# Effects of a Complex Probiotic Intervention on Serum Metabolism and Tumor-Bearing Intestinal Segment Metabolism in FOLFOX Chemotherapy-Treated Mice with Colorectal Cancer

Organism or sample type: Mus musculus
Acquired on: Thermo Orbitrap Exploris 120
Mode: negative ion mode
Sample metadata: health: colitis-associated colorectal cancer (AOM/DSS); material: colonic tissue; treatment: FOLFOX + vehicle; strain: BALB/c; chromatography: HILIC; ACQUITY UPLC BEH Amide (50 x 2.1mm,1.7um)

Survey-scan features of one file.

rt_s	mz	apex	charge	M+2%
12	226.994	4.3e5	-	-
13	215.072	9.4e5	-	-
13	216.055	6.3e5	-	-
14	353.213	1.6e6	-	-
14	425.256	1.3e6	-	-
14	417.209	1.2e6	-	-
14	183.013	9.9e5	-	-
14	509.328	9.6e5	-	-
14	495.313	9.3e5	-	-
14	183.004	8.2e5	-	-
14	367.229	6.4e5	-	-
14	250.144	5.8e5	-	-
14	364.995	5.1e5	-	-
14	307.157	4.9e5	-	-
15	483.313	8.5e5	-	-
15	410.159	8.1e5	-	-
15	396.144	7.0e5	-	-
15	426.133	5.2e5	-	-
15	409.165	4.8e5	-	-
15	230.996	3.4e5	-	-
15	303.197	1.5e6	-	-
15	281.131	7.9e5	-	-
15	308.136	4.6e5	-	-
15	288.120	4.1e5	-	-
16	240.057	1.3e6	-	-
16	241.055	1.1e6	-	-
16	224.026	1.0e6	-	-
17	511.271	1.5e6	-	-
17	254.012	1.4e6	-	-
17	237.148	1.1e6	-	-
17	509.255	9.0e5	-	-
17	527.266	6.0e5	-	-
17	99.008	1.4e6	-	-
17	276.028	1.2e6	-	-
18	683.523	1.4e6	-	-
18	606.377	9.7e5	-	-
19	297.278	1.6e6	-	-
19	1090.838	1.3e6	-	-
19	311.294	1.2e6	-	-
19	296.265	1.1e6	-	-
19	714.506	1.1e6	-	-
19	606.457	1.0e6	-	-
19	352.221	1.1e6	-	-
19	1039.810	9.1e5	-	-
20	379.223	1.5e6	-	-
20	337.235	1.4e6	-	-
20	401.209	8.9e5	-	-
20	427.250	4.3e5	-	-
21	388.209	1.5e6	-	-
21	409.234	1.4e6	-	-
21	364.210	9.4e5	-	-
21	531.257	8.2e5	-	-
21	366.224	7.6e5	-	-
21	382.199	7.1e5	-	-
21	459.258	7.0e5	-	-
21	340.116	6.6e5	-	-
21	343.264	5.7e5	-	-
21	283.056	5.6e5	-	-
21	221.064	3.0e5	-	-
21	423.219	1.4e6	1	-
21	404.182	8.7e5	-	-
21	599.442	8.1e5	-	-
21	623.442	7.7e5	-	-
21	196.977	7.7e5	-	-
21	100.933	3.2e5	-	-
22	669.426	1.3e6	-	-
22	160.040	1.3e6	-	-
22	135.970	1.2e6	-	-
22	154.036	1.2e6	-	-
22	499.198	7.8e5	-	-
22	621.427	7.3e5	-	-
22	233.011	7.2e5	-	-
22	82.954	6.7e5	-	-
22	822.531	6.6e5	-	-
22	678.456	5.4e5	-	-
22	297.152	4.7e5	-	-
22	242.012	1.5e6	-	-
22	512.474	1.4e6	-	-
22	645.426	1.3e6	-	-
22	253.049	1.2e6	-	-
22	279.205	1.1e6	-	-
22	112.954	1.1e6	-	-
22	693.426	1.0e6	-	-
22	241.020	8.7e5	-	-
22	647.441	8.2e5	-	-
22	649.448	7.0e5	-	-
22	137.010	6.5e5	-	-
22	341.248	5.5e5	-	-
22	169.040	4.9e5	-	-
22	478.250	3.7e5	-	-
23	421.258	1.4e6	-	-
23	86.024	1.3e6	-	-
23	442.243	1.2e6	-	-
23	126.935	1.1e6	-	-
23	494.272	1.0e6	-	-
23	474.260	9.9e5	-	-
23	98.024	9.4e5	-	-
23	162.055	9.2e5	-	-
23	253.063	7.4e5	-	-
23	507.440	6.6e5	-	-
23	151.039	5.7e5	-	-
23	136.991	5.3e5	-	-
23	349.203	4.0e5	-	-
23	176.035	2.9e5	-	-
24	185.154	1.4e6	-	-
24	100.004	1.0e6	-	-
24	510.271	6.0e5	-	-
24	534.273	5.1e5	-	-
24	513.288	4.8e5	-	-
24	99.008	1.6e6	-	-
24	620.235	1.5e6	-	-
24	163.039	1.4e6	-	-
24	317.211	1.3e6	-	-
24	248.078	8.7e5	-	-
24	493.241	5.7e5	-	-
25	487.289	1.4e6	-	-
25	501.247	1.4e6	-	-
25	220.146	1.2e6	-	-
25	303.071	1.0e6	-	-
25	399.183	9.1e5	-	-
25	429.247	8.6e5	-	-
25	148.040	7.8e5	-	-
25	169.123	6.3e5	-	-
25	394.061	5.1e5	-	-
25	393.203	5.1e5	-	-
25	461.291	4.0e5	-	-
25	135.044	2.8e5	-	-
26	208.985	1.4e6	-	-
26	413.180	1.1e6	-	-
26	533.273	9.8e5	-	-
26	445.188	9.6e5	-	-
26	364.050	9.2e5	-	-
26	85.029	7.2e5	-	-
26	179.038	6.6e5	-	-
26	272.230	6.1e5	-	-
26	167.107	5.1e5	-	-
26	545.276	4.3e5	-	-
26	210.982	3.6e5	-	-
26	329.017	3.3e5	-	-
26	359.221	2.8e5	-	-
26	115.003	1.6e6	-	-
26	269.943	1.3e6	-	-
26	221.081	7.1e5	-	-
26	421.221	6.2e5	-	-
26	335.221	4.6e5	-	-
26	595.238	3.7e5	-	-
26	227.164	3.2e5	-	-
26	164.035	2.2e5	-	-
27	277.121	1.3e6	-	-
27	423.250	1.2e6	-	-
27	357.047	1.1e6	-	-
27	188.951	1.1e6	-	-
27	237.148	1.0e6	-	-
27	271.958	8.6e5	-	-
27	269.961	8.4e5	-	-
27	272.942	7.8e5	-	-
27	178.843	7.8e5	-	-
27	190.948	6.9e5	-	-
27	180.841	6.4e5	-	-
27	155.107	6.1e5	-	-
27	252.934	5.5e5	-	-
27	254.932	4.9e5	-	-
27	311.221	3.9e5	-	-
27	606.202	3.9e5	-	-
27	545.313	3.6e5	-	-
27	142.020	2.6e5	-	-
27	376.221	2.2e5	-	-
28	435.287	1.2e6	1	-
28	277.082	8.5e5	-	-
28	265.180	8.3e5	-	-
28	270.945	8.3e5	-	-
28	297.133	7.1e5	-	-
28	173.118	5.4e5	-	-
28	217.002	5.4e5	-	-
28	172.957	4.8e5	-	-
28	202.050	4.5e5	-	-
28	821.565	4.2e5	-	-
28	819.550	3.8e5	1	-
28	177.091	3.8e5	-	-
28	154.947	3.5e5	-	-
28	433.140	3.0e5	-	-
28	117.928	1.9e5	-	-
28	409.271	1.0e6	1	-
28	101.060	6.4e5	-	-
28	313.237	6.1e5	-	-
28	83.025	5.6e5	-	-
28	134.894	4.8e5	-	-
28	431.142	3.5e5	-	-
28	357.154	2.5e5	-	-
28	390.194	2.5e5	-	-
28	229.143	2.4e5	-	-
29	179.092	3.0e5	-	-
29	540.335	2.8e5	-	-
29	201.112	2.0e5	-	-
29	388.178	1.7e5	-	-
30	257.027	1.3e6	-	-
30	210.985	1.2e6	-	-
30	673.281	1.2e6	-	-
30	268.929	8.1e5	-	-
30	270.927	7.9e5	-	-
